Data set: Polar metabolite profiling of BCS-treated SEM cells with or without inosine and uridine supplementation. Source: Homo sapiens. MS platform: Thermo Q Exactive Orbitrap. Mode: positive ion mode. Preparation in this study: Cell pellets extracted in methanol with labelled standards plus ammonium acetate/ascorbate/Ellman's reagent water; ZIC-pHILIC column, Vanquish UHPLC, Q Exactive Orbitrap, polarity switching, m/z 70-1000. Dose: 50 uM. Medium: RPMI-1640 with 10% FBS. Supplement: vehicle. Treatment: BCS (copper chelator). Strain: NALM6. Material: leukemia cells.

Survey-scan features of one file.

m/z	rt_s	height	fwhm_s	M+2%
344.108	653	4.8e6	16	2
247.056	661	1.0e6	15	-
156.077	662	4.2e6	19	-
164.128	662	2.4e6	100	-
613.158	666	1.0e6	14	-
322.076	667	1.1e6	18	-
262.050	667	9.6e5	61	-
156.077	668	4.0e6	12	-
203.150	674	9.8e5	27	-
428.083	675	1.2e6	21	6
201.039	679	1.2e6	18	-
156.077	682	3.4e6	8	-
215.016	687	9.6e5	15	-
322.992	693	3.0e6	19	3
341.003	693	1.3e6	19	-
180.087	697	1.3e6	92	-
306.093	711	9.0e6	12	2
263.087	711	2.2e6	13	-
328.075	712	3.3e6	13	2
156.077	727	5.1e6	34	-
189.160	727	1.0e6	27	4
156.077	736	5.2e6	9	-
165.088	736	4.1e6	196	-
116.071	740	1.7e6	25	-
133.097	741	2.8e6	24	-
523.998	750	1.5e6	23	3
366.066	765	1.2e6	18	3
156.077	774	5.1e6	49	-
344.058	789	5.2e6	12	3
322.076	789	4.3e6	12	2
360.032	789	1.0e6	12	-
147.113	799	2.1e6	7	-
155.127	806	3.8e6	10	-
147.113	806	3.5e6	7	-
130.086	809	3.3e6	23	-
155.127	810	3.9e6	13	-
147.113	810	3.3e6	8	-
137.103	810	2.1e6	23	-
156.077	811	4.6e6	8	-
156.077	818	4.1e6	16	-
157.170	833	2.8e6	34	-
197.101	842	9.4e5	24	-
158.092	843	1.1e6	32	-
175.119	844	1.2e8	33	-
176.116	847	1.7e6	33	-
171.149	847	1.5e6	67	-
175.127	847	1.0e6	25	-
185.127	848	1.9e7	31	-
157.170	848	3.3e6	80	-
130.159	848	1.0e6	15	-
156.077	878	2.5e6	37	-
156.077	890	2.1e6	18	-
156.077	912	2.2e6	11	-
175.119	918	6.1e6	39	-
157.170	918	1.7e6	64	-
156.077	922	2.1e6	8	-
156.077	944	2.0e6	24	-
156.077	958	1.8e6	10	-
156.077	967	1.6e6	16	-
146.165	989	2.6e6	74	-
175.119	994	2.6e6	13	-
165.088	999	1.6e6	8	-
165.087	1010	2.6e6	11	-
165.087	1018	2.7e6	23	-
175.119	1018	1.9e6	24	-
146.165	1043	3.4e6	52	-
128.953	1043	2.3e6	20	-
